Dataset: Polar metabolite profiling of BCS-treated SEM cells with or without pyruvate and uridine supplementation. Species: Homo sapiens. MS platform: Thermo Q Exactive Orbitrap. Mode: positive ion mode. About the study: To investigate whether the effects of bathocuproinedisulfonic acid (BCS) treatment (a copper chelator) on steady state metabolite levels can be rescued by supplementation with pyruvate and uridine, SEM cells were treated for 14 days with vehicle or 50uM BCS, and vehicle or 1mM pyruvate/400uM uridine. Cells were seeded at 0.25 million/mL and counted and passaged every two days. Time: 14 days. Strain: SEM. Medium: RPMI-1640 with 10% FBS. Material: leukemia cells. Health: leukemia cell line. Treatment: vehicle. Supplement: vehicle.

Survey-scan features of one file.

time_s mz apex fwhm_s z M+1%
109 752.548 5.7e6 13 1 50
109 391.282 5.4e6 9 1 27
109 766.527 3.6e6 10 1 51
109 724.520 3.2e6 10 1 50
109 794.559 1.8e6 12 1 46
109 798.591 1.2e6 15 1 51
109 854.558 1.1e6 9 1 47
109 882.594 8.2e5 10 1 34
109 822.593 7.6e5 12 - -
109 87.734 7.5e5 7 - -
109 742.532 6.5e5 12 1 43
110 810.592 3.1e7 12 1 49
110 808.577 2.4e7 12 1 50
110 782.560 1.6e7 12 1 51
110 834.594 8.9e6 12 1 53
110 836.603 7.2e6 12 1 56
110 832.578 7.0e6 10 1 49
110 806.561 6.3e6 12 1 51
110 796.612 5.8e6 13 1 42
110 794.596 4.9e6 12 1 50
110 772.575 4.5e6 13 1 51
110 768.580 3.9e6 13 1 54
110 744.548 3.7e6 15 1 51
110 780.544 2.2e6 12 1 55
110 796.575 1.7e6 12 1 51
110 856.574 1.6e6 9 1 58
110 772.611 1.6e6 15 1 58
110 90.065 1.5e6 10 - -
110 792.581 1.5e6 9 1 65
110 858.589 1.4e6 9 1 78
110 89.841 1.2e6 9 - -
110 820.613 1.2e6 12 1 71
110 860.604 1.2e6 12 1 47
110 716.551 1.1e6 13 1 55
110 312.324 1.1e6 9 - -
110 830.562 9.3e5 10 1 56
110 700.564 9.2e5 12 1 39
110 740.516 8.9e5 10 1 39
110 86.951 7.9e5 10 - -
110 466.172 7.8e5 10 - -
110 90.177 7.0e5 12 - -
110 824.609 6.7e5 10 1 67
110 730.567 6.5e5 13 - -
112 760.574 8.4e7 13 1 48
112 786.591 5.2e7 13 1 50
112 732.547 3.1e7 12 1 44
112 758.559 2.1e7 12 1 48
112 442.035 1.5e7 9 1 17
112 784.575 1.2e7 13 1 49
112 746.563 8.7e6 15 1 41
112 746.600 5.5e6 15 1 47
112 118.065 5.2e6 6 1 14
112 474.007 5.1e6 10 1 17
112 774.590 4.6e6 13 1 44
112 184.073 4.5e6 15 1 7
112 84.508 4.1e6 12 - -
112 718.567 4.0e6 13 1 41
112 814.623 3.6e6 15 1 49
112 87.399 2.5e6 10 - -
112 756.543 2.5e6 10 1 40
112 744.584 2.3e6 13 1 46
112 766.564 1.9e6 10 1 72
112 84.620 1.9e6 13 - -
112 399.248 1.9e6 10 1 18
112 446.990 1.4e6 9 - -
112 800.607 1.3e6 12 1 54
112 87.510 1.3e6 12 - -
112 124.999 1.1e6 15 - -
112 84.284 1.0e6 12 - -
112 780.580 1.0e6 15 1 56
112 720.546 9.5e5 13 1 53
112 778.564 9.4e5 13 - -
112 702.534 6.6e5 7 - -
112 81.505 6.4e5 9 - -
112 406.997 6.3e5 9 - -
112 87.397 6.1e5 10 - -
112 392.252 6.1e5 9 - -
113 163.075 5.3e7 12 1 12
113 788.606 3.9e7 16 1 45
113 393.284 3.7e7 10 1 22
113 343.152 2.3e7 10 1 21
113 376.257 1.4e7 10 1 26
113 105.033 9.9e6 6 1 8
113 706.530 7.6e6 12 1 39
113 434.310 3.7e6 10 1 26
113 730.532 3.6e6 12 1 46
113 352.158 2.1e6 9 - -
113 718.531 2.1e6 12 1 35
113 470.066 2.0e6 12 1 16
113 401.204 1.9e6 10 1 30
113 774.627 1.8e6 13 1 47
113 77.038 1.8e6 4 - -
113 87.623 1.7e6 13 - -
113 704.517 1.7e6 12 1 49
113 81.394 1.5e6 10 - -
113 692.550 1.2e6 10 1 36
113 352.318 9.1e5 10 1 24
113 502.039 8.3e5 12 - -
113 84.507 7.8e5 13 - -
113 870.985 7.5e5 7 - -
113 388.210 7.2e5 13 - -
113 754.526 6.5e5 12 1 61
115 360.178 1.2e7 10 1 20
115 720.581 1.4e6 15 1 39
115 327.006 1.0e6 10 - -
115 329.003 9.8e5 10 - -
115 321.240 8.1e5 7 - -
115 421.315 6.6e5 9 - -
115 776.570 6.2e5 7 - -
116 149.059 2.7e8 9 1 10
116 315.121 1.1e8 9 1 21
116 332.147 8.5e7 9 1 19
116 118.065 7.1e6 7 1 10
116 311.184 5.5e6 9 1 18
116 373.173 1.5e6 9 1 25
116 731.600 8.5e5 16 - -
116 453.366 7.7e5 12 - -
116 205.158 6.3e5 12 - -
118 703.567 2.3e7 12 1 39
118 701.550 2.3e6 10 1 36
118 218.138 1.8e6 7 - -
118 862.616 1.5e6 18 1 57
118 78.174 1.1e6 10 - -
118 675.534 1.1e6 12 1 38
118 171.137 9.5e5 12 - -
118 530.286 8.5e5 12 - -
118 293.194 8.2e5 7 - -
118 277.199 6.7e5 7 - -
119 337.102 1.2e6 15 1 22
119 384.293 7.2e5 7 - -
119 689.550 6.0e5 10 - -
120 239.127 5.6e6 9 1 14
120 358.366 1.1e6 13 1 30
120 211.169 7.6e5 12 - -
122 228.195 1.1e7 10 1 14
122 264.077 5.9e6 9 1 16
122 309.225 2.1e6 9 1 17
122 813.675 1.6e6 25 1 59
122 192.138 1.3e6 9 - -
122 193.158 6.6e5 9 - -
122 209.153 6.1e5 13 - -
123 524.369 4.0e6 10 1 30
123 217.106 2.2e6 9 1 12
123 272.221 1.7e6 7 1 17
123 254.210 1.6e6 7 1 16
123 178.122 1.6e6 77 - -
123 214.179 1.3e6 10 - -
123 296.130 1.0e6 10 1 19
123 299.231 8.4e5 9 - -
123 378.985 6.8e5 9 - -
123 158.153 6.5e5 58 - -
125 335.104 1.5e7 7 1 16
125 160.042 1.1e7 7 1 6
125 176.070 4.6e6 7 1 11
125 211.096 3.6e6 7 1 10
125 295.210 1.2e6 9 - -
125 522.353 1.2e6 9 1 32
125 242.174 1.1e6 9 1 15
125 357.086 9.4e5 7 - -
125 356.012 8.5e5 9 - -
125 380.161 6.5e5 7 - -
126 251.184 4.2e6 9 1 12
126 163.132 1.2e6 7 - -
126 250.062 1.1e6 7 - -
128 496.338 1.9e6 10 1 29
128 240.195 6.8e5 9 - -
128 473.081 6.6e5 12 - -
129 216.195 2.4e6 9 1 13
131 237.169 1.5e6 7 - -
131 309.125 6.4e5 9 - -
132 226.179 8.8e7 7 1 14
132 244.190 5.4e7 7 1 15
132 198.185 4.1e6 9 1 11
132 180.174 3.1e6 7 1 12
132 266.172 2.9e6 6 - -
132 208.169 2.0e6 7 1 13
132 302.242 1.8e6 9 1 18
132 287.231 1.5e6 9 1 13
132 432.277 1.2e6 7 1 15
132 181.158 1.1e6 7 - -
132 289.247 1.1e6 7 1 17
132 163.148 1.0e6 9 - -
132 227.164 9.6e5 7 - -
132 243.206 8.4e5 7 - -
132 476.304 8.3e5 7 - -
132 180.101 7.2e5 9 - -
132 245.174 6.3e5 7 - -
134 459.066 1.4e7 7 1 24
134 228.158 7.5e6 9 1 12
134 193.143 2.3e6 7 - -
134 236.046 1.0e6 9 1 11
135 388.252 1.3e6 7 1 20
135 122.096 1.2e6 25 1 11
135 343.293 6.4e5 9 - -
137 344.225 1.9e6 6 - -
137 135.101 1.5e6 7 - -
138 212.164 1.4e7 6 1 12
138 230.174 5.8e6 6 1 13
138 190.118 1.1e6 7 - -
138 184.169 8.6e5 6 - -
138 166.158 7.6e5 6 - -
138 516.006 6.9e5 7 1 28
140 300.200 4.2e6 6 1 12
140 222.031 3.8e6 6 1 12
140 445.050 3.3e6 4 1 22
140 283.174 2.7e6 6 - -
140 427.093 1.7e6 6 1 24
140 310.247 8.8e5 6 - -
140 240.158 8.2e5 6 - -
141 239.148 2.0e7 6 1 12
141 192.159 1.5e7 6 1 9
141 198.148 5.5e6 6 - -
141 256.175 5.5e6 6 1 11
141 239.065 3.0e6 17 1 12
141 400.241 2.1e6 7 1 18
141 216.159 1.9e6 6 - -
141 238.081 1.8e6 6 - -
141 365.006 8.7e5 4 - -
141 470.066 8.6e5 7 1 32
141 196.096 7.2e5 9 - -
141 242.174 6.6e5 7 - -
143 431.034 1.1e6 7 1 24
143 133.085 6.0e5 12 - -
144 195.122 1.0e7 14 1 9
144 212.149 6.3e5 12 - -
149 114.091 3.8e6 14 1 7
153 167.081 4.1e6 15 1 8
159 172.133 9.7e5 21 1 9
161 138.091 2.2e6 14 1 9
165 151.096 6.1e6 15 1 7
165 168.122 1.5e6 15 1 7
175 304.298 8.1e5 21 1 24
179 166.097 1.4e6 32 1 9
179 102.055 8.6e5 9 - -
179 183.076 7.1e5 8 - -
182 155.081 8.7e5 14 1 8
185 144.982 1.1e6 32 1 5
187 123.055 2.8e6 12 1 7
188 417.018 1.9e6 21 1 19
190 171.112 1.5e6 65 - -
194 171.112 1.5e6 52 - -
194 498.878 7.7e5 24 1 16
196 170.117 1.2e6 32 1 11
200 482.903 1.7e6 31 1 17
205 910.842 8.8e5 22 1 34
208 878.868 2.8e6 21 1 36
209 127.039 9.1e6 18 1 7
209 311.072 1.3e6 15 1 14
209 252.108 7.2e5 16 1 15
209 270.315 6.2e5 38 - -
211 289.090 1.3e7 16 1 13
212 185.091 6.4e6 18 1 9
212 466.904 3.3e6 28 1 18
212 101.071 1.1e6 12 - -
213 873.912 2.0e6 24 1 42
215 450.931 1.1e7 25 1 16
215 477.948 6.3e6 60 1 19
216 170.081 3.5e6 13 1 8
219 114.091 7.0e5 12 - -
221 113.071 7.7e5 15 - -
222 479.943 1.0e6 62 - -
225 232.153 2.6e6 23 1 12
235 199.026 1.2e6 18 1 9
237 118.086 1.1e6 28 - -
243 180.086 1.4e6 28 1 7
246 114.091 6.9e5 20 - -
250 445.975 9.7e7 70 1 19
250 257.076 5.2e6 61 - -
250 410.938 1.3e6 67 - -
250 130.159 6.6e5 16 - -
260 137.065 7.9e5 6 - -
266 136.061 3.5e7 15 1 5
272 114.091 7.2e5 15 - -
275 220.117 4.0e6 83 1 11
276 114.066 2.1e6 7 1 5
278 117.085 1.6e6 15 1 4
279 289.054 1.5e6 22 1 12
281 114.066 2.4e6 12 - -
281 114.091 6.3e5 7 - -
284 187.180 6.4e5 15 - -
290 148.060 9.2e5 58 - -
293 166.086 2.0e6 7 - -
295 120.080 1.5e6 7 - -
301 88.075 1.7e6 10 1 5
306 166.086 9.8e6 22 1 9
306 120.080 4.0e6 12 1 1
309 176.113 2.3e7 20 - -
309 128.101 8.2e5 20 - -
310 129.104 1.1e7 20 - -
310 175.110 1.7e6 20 - -
314 130.159 2.3e6 16 1 10
322 158.117 4.3e6 15 1 9
322 140.107 6.6e5 13 1 8
325 413.980 1.4e6 69 1 13
325 413.975 1.4e6 69 1 13
331 139.119 3.2e6 6 - -
331 86.096 9.2e5 6 - -
338 86.096 2.4e6 7 - -
344 414.003 1.8e8 69 1 18
344 378.966 2.0e6 80 1 16
345 809.970 1.2e7 69 1 37
348 139.119 1.2e7 18 - -
348 353.114 5.1e6 7 1 16
348 144.982 9.4e5 91 - -
348 415.095 8.8e5 10 1 22
351 364.987 1.7e6 86 1 14
351 336.022 1.1e6 24 - -
352 351.008 1.5e6 22 - -
352 367.003 1.4e6 10 1 14
354 127.061 1.3e7 13 1 4
354 418.959 4.6e6 18 1 16
354 204.122 3.7e6 16 1 9
354 168.011 2.7e6 21 1 9
354 301.047 1.9e6 15 1 11
355 337.029 9.7e6 19 1 15
355 86.096 4.7e6 18 - -
355 319.018 2.9e6 19 1 13
355 814.926 2.0e6 22 1 38
355 112.050 1.8e6 9 1 5
355 434.932 1.1e6 18 1 16
355 335.014 8.7e5 19 - -
355 266.087 6.6e5 19 1 9
360 139.119 2.5e7 10 - -
360 86.096 8.7e6 4 1 8
360 92.110 5.8e6 9 - -
360 120.065 4.2e6 10 - -
361 192.050 1.1e6 25 1 6
363 118.086 4.6e7 16 1 0
363 119.089 2.6e6 16 1 2
364 132.102 3.8e7 18 1 8
364 86.096 1.2e7 13 1 6
364 92.110 8.0e6 13 - -
364 138.115 1.2e6 18 - -
369 133.072 9.3e5 13 - -
372 120.065 6.7e6 6 - -
372 156.072 2.9e6 4 - -
372 150.058 1.3e6 4 - -
373 100.112 6.6e5 61 - -
376 130.159 1.7e6 28 1 8
376 136.061 1.2e6 67 1 7
378 102.055 1.0e7 13 1 5
379 171.112 1.7e6 64 - -
380 102.055 9.1e6 12 1 5
383 188.070 6.2e6 18 1 12
383 205.096 5.2e6 18 1 12
383 203.102 7.3e5 22 - -
385 156.072 3.2e7 21 - -
385 150.058 1.2e7 16 1 6
385 138.048 1.1e7 19 1 1
385 133.031 4.7e6 19 1 5
385 109.063 1.8e6 19 - -
385 158.067 1.5e6 19 - -
385 155.068 1.5e6 19 - -
385 104.052 7.1e5 19 - -
389 233.076 8.6e5 57 - -
389 814.926 7.7e5 6 1 33
389 165.086 6.3e5 9 - -
404 102.127 6.2e5 36 1 7
407 152.056 3.8e6 15 1 6
407 113.107 1.1e6 15 1 7
409 161.164 6.5e5 29 1 8
417 158.154 1.1e6 23 1 9
423 129.102 2.1e6 17 1 7
424 120.065 9.6e6 21 1 4
426 247.092 7.9e5 9 - -
426 185.092 6.3e5 15 1 8
429 88.112 1.6e6 12 1 4
429 173.201 1.1e6 174 1 10
429 165.050 8.2e5 30 1 5
429 122.084 6.9e5 5 - -
430 124.100 6.3e6 6 - -
430 118.086 5.8e6 11 1 6
432 388.985 2.2e6 9 1 15
432 230.185 1.3e6 9 1 12
432 404.958 6.9e5 7 1 16
433 77.091 2.2e6 9 - -
433 72.080 8.1e5 13 - -
435 282.082 7.9e6 9 1 11
435 257.076 1.3e6 10 1 12
435 275.087 8.3e5 12 1 13
435 303.080 6.6e5 9 1 13
435 367.003 6.3e5 9 1 18
436 170.092 3.3e6 12 1 8
436 75.075 1.5e6 6 - -
436 538.003 1.2e6 9 1 23
436 116.065 6.7e5 16 - -
438 88.075 1.3e6 15 - -
441 116.070 1.4e8 15 1 6
441 122.084 3.6e7 15 - -
441 121.081 1.2e6 15 - -
441 156.101 7.1e5 15 - -
442 70.065 3.8e6 15 1 6
444 378.137 4.9e6 10 1 15
444 75.075 1.7e6 10 - -
444 384.151 9.6e5 12 1 11
445 263.075 6.0e6 19 - -
445 245.065 1.7e6 18 1 12
445 114.091 8.6e5 253 - -
450 264.078 7.9e5 16 - -
453 130.159 9.9e5 98 - -
